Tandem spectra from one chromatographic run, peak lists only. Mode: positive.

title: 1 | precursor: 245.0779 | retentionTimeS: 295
	105.0731	12
	106.0750	10
	119.0625	10
	128.0690	9
	131.0846	15
	146.0599	12
	150.0114	9
	159.0680	100
	159.1196	14
	160.0705	16
	161.1295	13
	171.1105	12
	172.0577	12
	172.0811	30
	174.0946	11
	184.1051	11
	193.0424	23
	199.1487	20
	200.1609	11
	206.1147	10
	213.0501	9
	229.1402	9
//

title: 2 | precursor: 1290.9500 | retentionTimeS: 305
	412.2831	10
	413.2834	3
	414.2987	68
	415.3028	18
	416.3047	3
	430.2945	21
	431.2971	8
	432.3086	100
	433.3126	28
	434.3161	4
	448.3041	20
	449.3087	7
	450.3200	63
	451.3229	18
	452.3260	3
	839.6158	8
	840.6172	4
	841.6302	10
	842.6344	5
	897.6169	3
	899.6385	8
	900.6421	5
//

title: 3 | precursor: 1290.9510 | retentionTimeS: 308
	339.2661	3
	414.2974	62
	415.2190	2
	415.3009	19
	416.3050	4
	430.2806	3
	432.1801	3
	432.3080	100
	433.2593	4
	433.3124	29
	434.3178	7
	448.3080	3
	450.3176	43
	451.3227	17
	452.3295	2
	472.2604	2
	472.3018	6
	473.3138	3
	820.5810	3
	841.6541	2
	899.6346	6
	900.6274	5
//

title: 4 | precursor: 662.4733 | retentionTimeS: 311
	132.1032	3
	158.0822	4
	161.1381	3
	175.1544	6
	177.1344	3
	185.1657	3
	189.1227	3
	201.1666	4
	212.1781	3
	213.1533	4
	215.1850	4
	231.1702	100
	232.1714	12
	233.1507	4
	238.1395	2
	339.2671	5
	414.2963	10
	415.2701	2
	415.3045	3
	644.4606	3
	644.4821	4
	662.4767	5
//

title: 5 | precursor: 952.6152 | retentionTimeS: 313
	175.1511	4
	201.1636	6
	339.2618	9
	351.3153	3
	412.2828	3
	414.1915	4
	414.2986	100
	415.3024	24
	416.3050	6
	432.3097	46
	433.3166	7
	449.2702	3
	450.3219	8
	464.2819	25
	465.2851	12
	466.2947	4
	472.3001	15
	473.3145	5
	482.2890	4
	488.2908	3
	500.3082	5
	501.3009	3
//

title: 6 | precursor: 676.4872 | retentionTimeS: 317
	132.1048	6
	147.1209	3
	149.1333	3
	158.0844	3
	161.1365	2
	175.1507	5
	177.1324	2
	199.1847	8
	201.1633	6
	202.1673	3
	215.1847	3
	227.1746	6
	245.1859	100
	246.1875	17
	252.1622	4
	292.1896	2
	321.2572	4
	339.2670	5
	414.2958	14
	415.3093	5
	658.4767	5
	676.4913	6
//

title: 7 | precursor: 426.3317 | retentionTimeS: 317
	128.0729	20
	173.0961	7
	199.1420	6
	238.2543	9
	239.2600	7
	255.2108	7
	256.2642	100
	257.2688	17
	292.2948	12
	304.2984	22
	305.2998	12
	319.3099	8
	320.2720	8
	320.2952	18
	321.2974	10
	321.3275	11
	322.3030	30
	347.3036	10
	348.2861	19
	349.3002	7
	366.2909	14
	367.2997	6
//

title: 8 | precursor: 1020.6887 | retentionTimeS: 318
	365.3056	8
	383.3221	12
	401.3407	12
	414.3008	31
	415.3039	6
	432.2993	6
	433.3159	8
	441.3308	11
	464.2853	19
	466.2961	6
	472.3054	15
	488.2902	8
	506.2973	7
	531.3775	6
	532.3993	7
	569.3445	15
	571.2347	7
	571.3780	100
	572.2661	8
	572.3724	37
	573.2679	7
	573.3246	6
//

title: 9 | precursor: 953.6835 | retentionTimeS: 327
	132.1033	60
	133.1055	5
	143.1203	6
	171.1137	3
	189.1241	22
	321.2591	5
	339.2670	18
	396.2866	57
	397.2910	13
	414.2982	29
	415.3007	9
	441.3320	4
	527.3816	62
	528.3840	23
	529.3860	5
	545.3932	100
	546.3955	37
	547.3964	8
	561.2823	9
	562.2871	4
	563.3960	5
	585.3922	3
//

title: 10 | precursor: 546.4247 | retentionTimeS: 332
	128.0893	3
	135.1106	2
	143.1173	2
	146.0937	100
	147.1003	7
	150.1378	2
	159.1191	3
	177.1285	2
	184.0791	2
	189.1242	2
	215.1826	2
	253.1915	3
	254.2032	3
	255.2096	3
	283.2404	2
	321.2596	3
	339.2703	3
	365.3065	2
	397.3424	3
	528.3969	2
	544.3337	2
	546.4233	98
//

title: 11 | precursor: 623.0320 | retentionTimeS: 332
	290.9288	5
	311.9471	5
	329.0448	6
	329.9634	5
	331.9539	11
	351.9608	9
	353.9507	7
	373.9657	6
	393.9696	25
	397.3129	5
	413.9797	19
	415.9741	17
	455.9861	18
	475.9893	18
	477.9887	40
	478.9911	5
	540.0067	100
	541.0061	12
	558.0174	29
	559.0208	5
	620.3757	11
	623.0323	97
//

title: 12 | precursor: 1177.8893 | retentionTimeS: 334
	339.2674	3
	357.2764	100
	358.2805	25
	359.2830	4
	373.2728	1
	375.2868	13
	376.2922	3
	393.2985	1
	785.5931	2
//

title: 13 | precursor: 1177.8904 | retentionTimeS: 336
	161.1325	2
	181.1251	2
	201.1685	1
	215.1830	2
	247.1434	1
	275.2041	2
	339.2629	3
	355.2672	2
	356.2792	1
	357.2764	100
	358.2807	29
	359.2805	3
	373.2701	2
	374.2833	1
	375.2908	13
	376.2882	5
	393.3095	2
	442.2725	2
	472.2990	2
	749.5557	1
	785.5903	2
	786.5723	1
//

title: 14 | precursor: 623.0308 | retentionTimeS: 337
	125.9959	7
	269.9369	6
	289.9447	7
	290.9283	6
	331.9521	16
	351.9610	8
	353.9467	6
	373.9637	6
	393.9670	25
	395.9700	6
	413.9765	18
	415.9767	16
	455.9839	23
	457.9796	6
	475.9915	24
	477.9882	40
	478.9832	6
	540.0059	99
	541.0059	15
	558.0118	29
	559.0222	5
	623.0327	100
//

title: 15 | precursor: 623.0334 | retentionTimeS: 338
	224.0813	5
	287.9464	6
	289.9463	8
	290.9246	5
	329.9634	5
	331.9474	13
	333.9502	7
	351.9611	8
	373.9635	5
	393.9705	21
	413.9745	16
	415.9686	15
	455.9815	21
	457.9863	7
	475.9935	24
	477.9873	43
	478.9821	7
	540.0059	100
	541.0086	12
	558.0196	35
	559.0125	6
	623.0326	100
//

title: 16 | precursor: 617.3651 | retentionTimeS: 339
	141.0196	24
	147.1170	19
	161.1318	13
	199.0206	53
	201.1657	17
	203.1798	15
	215.1719	21
	217.0283	36
	255.2075	20
	257.2281	15
	367.3326	68
	368.3350	52
	385.3487	13
	393.9675	17
	441.2724	16
	441.3296	100
	442.3326	44
	443.3481	65
	444.3520	14
	539.9764	14
	540.0151	18
	617.3687	47
//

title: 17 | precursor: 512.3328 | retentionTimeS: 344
	109.1038	2
	119.0871	1
	121.0326	2
	123.0996	1
	135.1214	3
	147.0741	2
	175.1499	3
	184.0765	2
	189.1688	2
	208.0654	2
	229.1416	1
	365.3126	1
	381.2870	2
	382.3161	2
	414.3021	1
	490.2810	1
	494.3047	4
	495.3238	3
	496.3326	2
	510.3168	1
	510.3985	1
	512.3353	100
//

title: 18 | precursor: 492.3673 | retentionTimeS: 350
	107.0891	4
	125.0042	6
	135.1196	7
	145.1074	4
	147.1183	6
	149.1343	6
	159.1178	8
	161.1358	6
	175.1491	5
	184.0743	100
	189.1635	7
	200.1294	5
	201.1671	9
	203.1786	4
	213.1630	4
	215.1774	11
	243.2124	4
	255.2068	8
	381.3172	10
	382.3191	5
	456.3477	8
	457.3363	4
//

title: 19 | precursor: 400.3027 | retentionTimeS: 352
	98.0625	33
	105.0742	9
	121.1020	8
	122.1112	7
	126.0573	44
	133.1013	7
	135.1163	7
	144.0687	100
	145.1050	12
	147.1151	8
	175.1524	10
	183.1164	7
	197.1303	10
	199.1444	11
	201.1620	8
	208.9972	13
	213.1581	10
	214.1734	7
	239.1705	7
	255.2117	7
	320.2944	29
	321.2969	7
//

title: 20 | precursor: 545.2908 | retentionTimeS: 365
	101.0666	2
	104.1091	10
	119.0899	2
	142.9399	100
	144.9342	4
	146.9778	3
	160.9454	4
	184.0748	24
	339.2931	6
	391.2935	2
	391.3624	4
	406.3271	4
	439.2276	3
	453.2975	2
	485.2596	18
	486.1862	2
	486.2474	4
	487.2621	3
	487.3058	2
	543.3686	4
	543.3964	5
	545.2850	93
//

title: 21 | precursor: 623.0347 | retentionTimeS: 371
	204.9758	5
	287.9471	7
	289.9419	7
	290.9336	5
	291.9375	6
	331.9543	14
	333.9532	6
	351.9636	9
	353.9489	8
	393.9693	27
	413.9780	20
	415.9668	10
	455.9899	25
	457.9759	7
	475.9979	28
	477.9909	54
	478.9779	5
	540.0046	100
	541.0143	16
	542.0161	5
	558.0179	40
	623.0314	98
//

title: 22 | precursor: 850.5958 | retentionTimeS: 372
	104.1093	23
	105.1149	6
	146.9877	6
	237.1192	4
	407.3322	6
	412.1997	4
	425.2845	4
	454.2691	4
	457.3372	4
	471.1978	7
	471.2824	100
	472.2818	23
	473.2181	4
	473.2614	5
	473.3026	4
	494.3254	5
	510.2974	4
	530.3571	96
	531.2983	7
	531.3602	24
	532.3321	5
	532.3697	9
//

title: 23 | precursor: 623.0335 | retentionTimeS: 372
	269.9320	7
	289.9392	8
	291.9417	8
	329.9615	6
	331.9536	17
	349.9717	7
	351.9565	10
	354.9417	6
	373.9628	6
	393.9709	23
	413.9756	16
	415.9723	17
	455.9884	22
	457.9791	9
	475.9908	28
	477.9895	53
	478.9893	7
	540.0055	100
	541.0021	13
	558.0136	37
	559.0167	6
	623.0312	90
//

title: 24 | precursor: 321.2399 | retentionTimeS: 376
	97.0989	78
	107.0874	90
	109.0826	68
	125.1499	64
	145.1036	70
	149.0985	99
	163.1532	72
	168.0014	100
	171.0215	71
	175.1422	90
	178.0850	70
	247.0949	69
	263.1725	64
	264.2097	71
	273.1466	85
	273.2078	68
	274.9825	82
	319.3046	84
//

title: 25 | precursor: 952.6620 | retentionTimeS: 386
	104.1080	24
	105.1113	3
	146.9858	2
	184.0747	2
	332.2114	2
	341.3009	2
	342.2932	1
	471.2746	1
	487.2746	44
	488.2805	9
	489.2874	2
	504.3152	2
	524.2899	1
	524.3365	2
	530.3395	2
	546.2103	3
	546.3514	100
	547.2103	2
	547.3588	27
	547.4359	2
	548.3516	4
	549.3355	1
//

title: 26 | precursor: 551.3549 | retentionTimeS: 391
	104.1119	3
	124.9993	1
	152.0536	1
	171.0652	1
	184.0744	24
	185.0856	1
	195.0050	2
	199.0920	1
	207.9998	2
	215.0898	1
	341.3059	4
	342.3048	3
	343.3087	1
	425.2221	1
	443.2544	2
	461.2658	5
	462.2650	3
	463.2729	1
	465.2261	1
	465.2552	1
	532.3738	1
	551.3533	100
//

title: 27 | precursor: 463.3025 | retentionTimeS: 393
	95.0898	1
	98.9864	3
	127.0351	2
	155.0113	6
	199.0930	1
	215.0851	1
	243.1216	1
	294.3136	100
	295.3167	4
	312.3258	24
	313.3205	2
	337.1608	3
	377.1809	1
	392.2877	6
	448.3212	4
	463.3006	82
//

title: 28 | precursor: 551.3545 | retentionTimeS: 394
	104.1096	3
	105.1021	2
	120.9679	2
	125.0049	2
	184.0216	2
	184.0752	37
	185.0712	2
	195.0058	3
	208.0007	5
	258.1077	2
	282.0356	2
	341.3093	9
	342.2842	2
	342.3105	2
	443.2389	2
	444.2502	2
	461.1992	2
	461.2764	7
	462.2704	3
	465.2383	2
	489.2822	2
	551.3541	100
//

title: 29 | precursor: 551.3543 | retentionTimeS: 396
	104.1093	4
	120.9697	4
	124.0115	3
	155.1133	3
	171.0427	3
	171.0688	3
	184.0735	31
	185.0776	6
	198.9747	4
	207.9866	3
	240.0796	3
	287.1463	3
	341.2983	10
	342.3117	3
	425.2150	3
	461.2530	10
	462.2635	5
	463.2245	4
	475.1838	3
	476.2140	3
	549.3030	3
	551.3511	100
//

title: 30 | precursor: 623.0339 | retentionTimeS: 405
	245.9339	7
	265.0092	12
	269.9245	6
	283.0183	15
	289.9467	10
	291.9464	7
	331.9528	10
	341.3051	20
	351.9578	10
	393.9700	30
	413.9785	15
	415.9727	16
	443.2535	11
	455.9899	22
	457.9865	6
	475.9922	25
	477.9891	43
	478.9911	8
	540.0059	100
	541.0124	16
	558.0148	30
	623.0352	92
//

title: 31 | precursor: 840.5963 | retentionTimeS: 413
	147.1149	3
	158.0823	4
	184.0693	8
	201.1654	6
	215.1813	3
	255.2133	3
	292.1900	3
	321.2588	6
	337.2498	8
	339.2664	11
	340.2672	3
	355.1993	3
	355.2601	26
	356.2677	10
	373.2725	7
	414.2993	100
	415.2316	4
	415.2982	28
	416.3058	6
	655.5562	4
	768.5632	5
	769.5565	4
//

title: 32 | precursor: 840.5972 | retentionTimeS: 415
	158.0787	3
	175.1487	3
	184.0750	7
	201.1631	7
	213.1578	2
	215.1770	4
	238.1396	3
	252.1567	2
	321.2576	5
	332.2230	3
	337.2473	2
	339.2657	14
	340.2633	3
	355.1905	2
	355.2619	27
	356.2603	8
	373.2696	5
	414.2987	100
	415.3013	27
	416.3063	5
	432.3042	3
	768.5615	2
//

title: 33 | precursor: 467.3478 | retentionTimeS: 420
	109.1108	6
	121.1049	5
	149.1095	6
	155.0153	7
	157.1042	9
	158.0866	7
	159.1164	6
	161.1245	6
	165.0459	6
	197.1342	5
	201.1000	5
	215.1793	9
	226.0755	5
	237.1601	6
	254.1914	5
	294.3140	16
	318.1703	5
	350.3002	5
	449.2404	10
	465.2667	7
	465.3555	10
	467.3470	100
//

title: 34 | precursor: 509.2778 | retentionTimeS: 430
	104.1103	32
	110.9817	5
	125.0041	11
	168.1040	5
	184.0762	26
	185.0583	5
	185.0806	8
	209.1171	4
	256.2580	4
	262.1525	5
	373.1412	6
	373.2104	8
	374.2038	5
	374.2678	5
	405.2049	4
	453.2058	10
	454.2226	7
	491.3685	5
	507.2466	4
	507.3455	5
	507.3975	6
	509.2824	100
//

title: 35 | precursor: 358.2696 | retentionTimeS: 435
	95.0887	11
	97.0986	6
	108.0842	6
	109.1056	11
	111.0864	4
	121.1051	16
	124.1194	4
	135.1189	7
	163.1339	5
	164.9971	6
	171.1156	5
	178.9844	7
	184.0778	5
	193.0012	6
	203.0338	6
	214.9933	5
	247.2402	13
	264.2735	7
	265.2527	7
	340.3862	5
	341.1140	4
	358.2714	100
//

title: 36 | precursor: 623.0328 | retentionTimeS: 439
	125.9960	5
	245.9303	5
	269.9375	5
	289.9429	8
	331.9456	8
	349.9531	5
	351.9582	13
	353.9507	7
	391.9705	5
	393.9694	28
	413.9772	14
	415.9750	12
	455.9855	19
	457.9859	6
	475.9899	21
	477.9854	40
	478.9848	5
	495.9935	5
	540.0040	100
	541.0116	15
	558.0134	35
	623.0291	94
//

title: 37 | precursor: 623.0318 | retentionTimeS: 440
	204.9714	8
	289.9450	7
	291.9358	7
	311.9509	7
	329.9510	6
	331.9547	17
	333.9491	5
	351.9586	10
	393.9712	25
	395.9666	10
	413.9727	12
	415.9737	19
	455.9865	18
	457.9878	7
	475.9915	24
	477.9142	6
	477.9876	46
	478.9932	8
	540.0070	95
	541.0085	12
	558.0197	30
	623.0334	100
//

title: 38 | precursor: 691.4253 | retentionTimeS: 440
	157.1230	17
	173.1208	6
	177.0502	4
	184.0756	7
	226.9430	4
	227.1259	4
	235.1507	4
	264.1653	5
	332.2397	4
	349.2026	6
	350.2936	5
	358.2704	11
	360.1913	6
	360.2863	100
	361.1489	5
	361.2903	40
	362.2901	10
	363.2868	5
	603.3539	4
	603.4176	19
	603.9267	14
	689.5034	10
//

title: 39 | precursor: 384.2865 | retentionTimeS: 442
	105.0723	6
	109.1055	10
	119.0913	8
	147.1131	7
	148.1192	7
	156.0467	5
	159.1184	20
	165.9825	7
	173.1383	7
	175.1555	5
	185.1334	9
	187.1454	5
	201.1638	8
	213.1613	17
	253.1878	6
	255.1819	5
	259.2433	6
	338.2731	5
	338.3033	7
	361.1853	6
	367.3390	12
	384.2855	100
//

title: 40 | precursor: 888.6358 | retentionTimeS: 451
	146.9827	2
	149.1344	2
	184.0338	2
	184.0694	5
	219.0546	2
	341.2963	2
	351.2268	6
	382.1985	2
	390.2637	1
	439.3069	3
	472.2969	12
	473.3103	4
	474.3019	2
	579.3907	2
	603.4232	1
	627.4414	1
	728.4289	2
	827.5452	2
	885.5922	2
	886.5789	6
	886.6387	8
	888.6332	100
//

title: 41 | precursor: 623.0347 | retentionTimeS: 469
	289.9595	9
	292.9243	9
	311.9565	9
	331.9539	24
	351.9544	13
	373.9713	7
	391.9724	10
	393.9692	40
	413.9674	18
	415.9558	11
	416.9519	8
	455.9925	27
	475.9957	28
	477.0111	7
	477.9897	34
	478.9666	8
	496.0120	8
	539.9262	11
	540.0099	100
	541.0059	15
	558.0151	40
	623.0338	100
//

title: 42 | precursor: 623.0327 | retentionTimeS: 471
	167.9979	9
	291.9301	7
	309.9498	7
	311.9476	8
	329.9499	9
	331.9568	16
	333.9415	8
	351.9638	15
	352.9516	8
	353.9612	11
	393.9686	27
	395.9697	9
	413.9776	26
	415.9655	14
	455.9805	26
	475.9814	19
	477.9884	46
	540.0034	100
	540.9729	9
	541.0211	10
	558.0152	48
	623.0347	99
//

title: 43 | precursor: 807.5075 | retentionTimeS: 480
	146.9834	56
	164.9935	5
	184.0747	20
	185.0758	1
	467.2513	4
	469.2739	2
	526.3234	2
	605.5510	21
	606.5532	7
	625.5218	2
	626.5862	2
	627.5314	58
	628.5369	15
	629.5446	2
	719.4922	3
	719.9949	2
	749.5048	4
	750.5246	3
	750.5632	4
	751.5239	100
	752.5308	26
	753.5391	3
//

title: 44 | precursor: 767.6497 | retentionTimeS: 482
	111.1227	16
	119.0960	5
	146.9823	30
	184.0730	100
	185.0724	24
	186.0678	7
	329.2344	13
	367.3148	75
	368.3176	27
	369.3240	9
	421.2670	5
	486.2682	7
	563.5391	11
	564.5554	6
	584.5341	6
	585.5166	7
	585.5488	7
	708.5323	8
	709.4268	5
	709.4950	21
	709.5226	26
	710.5104	8
//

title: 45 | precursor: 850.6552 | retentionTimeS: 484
	158.0787	3
	175.1456	4
	184.0689	4
	201.1664	7
	213.1670	3
	215.1819	3
	238.1458	3
	253.1904	3
	255.1814	3
	255.2085	7
	256.2110	3
	321.2604	7
	339.2683	12
	365.3184	31
	366.3222	11
	383.3297	19
	384.3325	5
	414.2979	100
	415.2990	27
	416.3004	4
	432.3092	10
	433.3128	3
//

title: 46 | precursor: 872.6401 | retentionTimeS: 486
	135.1228	2
	146.9767	3
	184.0720	4
	226.9505	3
	252.8790	3
	254.0202	3
	255.2194	3
	396.2853	3
	402.8509	4
	414.3108	3
	472.3051	11
	473.2990	3
	474.3222	3
	494.2063	3
	751.5306	4
	810.5009	3
	810.5696	4
	810.6131	3
	811.6066	3
	812.6281	3
	870.5858	7
	872.6387	100
//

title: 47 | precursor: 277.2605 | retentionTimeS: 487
	95.0601	11
	107.0664	8
	107.0929	5
	121.0711	7
	123.0857	6
	135.0917	6
	137.1058	8
	179.1557	6
	190.0335	6
	191.0917	10
	233.1330	10
	277.2646	100
//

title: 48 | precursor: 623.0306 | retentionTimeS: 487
	269.9380	8
	274.9379	5
	289.9436	5
	291.9383	7
	331.9505	14
	351.9283	7
	351.9583	10
	352.9582	6
	373.9670	7
	393.9692	23
	413.9819	16
	415.9708	11
	455.9814	17
	475.9981	23
	477.9303	13
	477.9875	27
	540.0041	72
	540.9573	7
	541.0085	18
	558.0170	23
	620.4099	9
	623.0343	100
//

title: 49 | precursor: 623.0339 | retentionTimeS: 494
	267.9414	9
	309.9598	9
	331.9516	17
	351.9543	12
	353.9486	9
	393.9698	29
	395.9658	7
	413.9522	10
	413.9880	25
	415.9250	8
	415.9808	15
	455.9883	26
	457.9918	13
	475.9520	13
	475.9909	25
	477.9916	30
	539.9110	14
	540.0063	78
	541.0074	14
	557.9991	34
	558.9902	7
	623.0321	100
//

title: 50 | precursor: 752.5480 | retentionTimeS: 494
	146.9849	4
	158.0825	54
	159.0880	6
	184.0733	9
	199.1511	4
	201.1632	3
	227.1462	5
	254.1890	3
	301.1071	6
	301.1393	14
	302.1398	4
	319.2458	7
	337.2511	47
	338.2560	7
	339.2598	3
	412.2812	26
	413.1781	8
	413.2641	100
	414.2682	30
	415.2409	6
	570.5005	4
	570.5395	4
//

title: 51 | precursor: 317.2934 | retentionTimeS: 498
	108.0703	15
	109.0497	5
	109.0766	29
	110.0882	6
	121.0791	16
	125.0728	6
	135.0926	15
	136.1006	5
	147.0948	12
	149.1086	18
	163.1163	10
	177.1399	12
	191.1541	6
	206.1785	5
	219.1938	5
	233.1941	8
	247.2071	9
	290.2772	6
	317.2912	100
//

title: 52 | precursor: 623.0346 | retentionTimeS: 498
	200.9507	6
	267.9446	6
	268.9888	7
	269.9311	9
	311.9475	8
	331.9438	14
	351.9621	15
	373.9627	7
	393.9716	16
	413.9789	11
	415.9702	19
	455.9885	30
	475.9960	30
	477.9850	33
	478.9243	6
	478.9758	9
	539.9310	13
	540.0054	100
	541.0104	12
	558.0057	25
	559.0222	7
	623.0276	82
//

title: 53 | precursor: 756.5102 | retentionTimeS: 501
	146.9850	4
	158.9737	4
	164.0067	4
	184.0743	74
	216.9446	5
	340.2721	4
	379.2625	6
	436.2722	4
	452.2668	12
	453.2916	8
	454.2944	100
	455.2935	32
	456.2901	4
	471.2754	4
	570.4963	6
	570.5381	6
	694.4845	4
	752.5530	5
	753.5429	7
	753.5724	7
	754.5499	8
	756.5120	85
//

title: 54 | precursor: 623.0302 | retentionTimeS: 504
	245.9302	11
	290.9330	10
	309.9493	10
	331.9470	20
	351.9505	21
	352.9512	10
	373.9722	13
	393.9707	42
	413.9704	13
	415.9686	17
	455.9791	27
	457.9778	10
	475.9965	39
	477.9890	44
	493.9969	13
	539.9395	28
	540.0071	100
	540.9927	15
	557.9600	11
	558.0199	42
	619.4687	11
	623.0332	98
//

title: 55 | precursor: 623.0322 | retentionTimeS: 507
	125.9954	8
	204.9804	9
	226.9421	9
	269.9268	8
	274.9320	8
	289.9481	9
	351.9614	12
	393.9339	10
	393.9701	17
	395.9734	7
	413.9804	17
	415.9536	12
	455.9633	16
	475.9933	29
	477.9344	8
	477.9922	48
	478.9521	8
	540.0080	90
	540.9677	7
	541.0070	9
	558.0123	29
	623.0352	100
//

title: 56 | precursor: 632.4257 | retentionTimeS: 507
	104.0999	26
	105.1190	20
	158.9652	24
	200.9494	23
	224.8799	17
	226.8835	27
	226.9505	100
	244.9713	18
	260.9069	16
	362.8542	34
	362.9270	33
	430.9193	17
	494.2404	19
	494.2990	25
	495.2863	19
	566.6344	21
	629.7351	18
	630.4647	18
	630.5852	19
//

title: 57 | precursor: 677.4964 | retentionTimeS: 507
	135.0071	2
	156.0831	2
	184.0758	9
	185.0861	2
	186.0641	2
	199.0982	4
	200.9529	19
	201.9589	3
	238.8718	2
	336.9290	4
	456.3160	2
	675.5276	4
	677.4973	100
//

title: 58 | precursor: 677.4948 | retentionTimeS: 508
	127.0393	2
	155.0755	1
	159.0756	1
	164.9286	2
	184.0716	5
	199.0940	4
	200.9528	18
	213.1105	2
	215.0849	2
	266.0659	1
	270.9737	2
	322.2280	2
	336.9267	4
	357.1695	2
	505.1902	1
	546.5737	1
	591.3746	1
	674.4953	2
	674.6008	2
	675.4631	2
	675.5715	2
	677.4945	100
//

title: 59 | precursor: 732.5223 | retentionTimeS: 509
	124.9996	3
	158.0832	4
	175.1471	2
	184.0748	100
	185.0768	9
	186.0761	2
	200.9576	2
	226.9544	3
	337.2434	4
	339.2520	4
	412.2791	2
	413.2827	4
	414.3076	2
	429.2454	2
	436.2780	3
	452.2616	5
	454.2044	2
	454.2913	21
	455.2857	4
	455.3294	2
	476.2777	3
	732.5178	20
//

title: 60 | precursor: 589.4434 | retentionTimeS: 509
	127.0385	2
	134.0963	2
	142.0637	2
	190.0493	2
	200.9588	2
	252.8756	2
	268.2987	4
	281.2840	2
	309.2344	2
	310.3191	2
	318.3200	3
	337.1656	2
	463.3142	3
	518.5804	3
	569.5889	3
	586.3179	3
	586.4492	2
	586.5709	2
	587.3414	3
	587.4045	2
	587.5750	32
	589.4408	100
//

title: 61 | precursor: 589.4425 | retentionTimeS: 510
	127.0025	2
	184.8839	2
	201.1639	2
	218.9246	2
	226.8767	3
	237.1180	2
	247.0068	2
	250.1744	5
	309.3147	2
	337.1639	2
	348.3199	2
	383.2810	3
	384.2851	2
	463.2693	2
	463.3046	3
	464.2856	2
	518.5590	3
	569.5581	2
	574.6219	3
	587.4946	10
	587.5704	29
	589.4457	100
//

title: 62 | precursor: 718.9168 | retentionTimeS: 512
	174.9548	8
	184.0731	100
	200.9435	11
	226.9500	6
	264.2557	6
	264.2786	5
	282.2677	5
	310.3144	6
	310.8991	12
	339.2635	6
	378.8975	8
	378.9219	7
	414.2589	6
	414.2936	7
	441.2929	5
	446.9006	6
	536.4744	5
	536.5110	8
	540.4811	5
	574.3995	6
	716.5386	5
	716.6506	6
//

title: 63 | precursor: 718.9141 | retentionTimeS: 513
	104.1088	5
	162.1346	5
	177.0829	5
	184.0727	100
	185.0821	9
	226.9521	8
	242.9299	9
	244.9721	9
	264.2687	11
	282.2806	8
	310.3130	7
	310.9278	13
	320.8647	17
	378.8969	6
	380.9447	9
	412.2814	7
	414.2741	7
	446.9188	6
	518.4978	9
	701.5659	6
	716.6509	6
	718.9199	12
//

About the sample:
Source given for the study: animalia
MS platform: maXis
Preparation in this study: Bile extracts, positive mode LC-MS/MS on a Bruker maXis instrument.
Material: bile
Method: positive mode LC-MS/MS, maXis
Project: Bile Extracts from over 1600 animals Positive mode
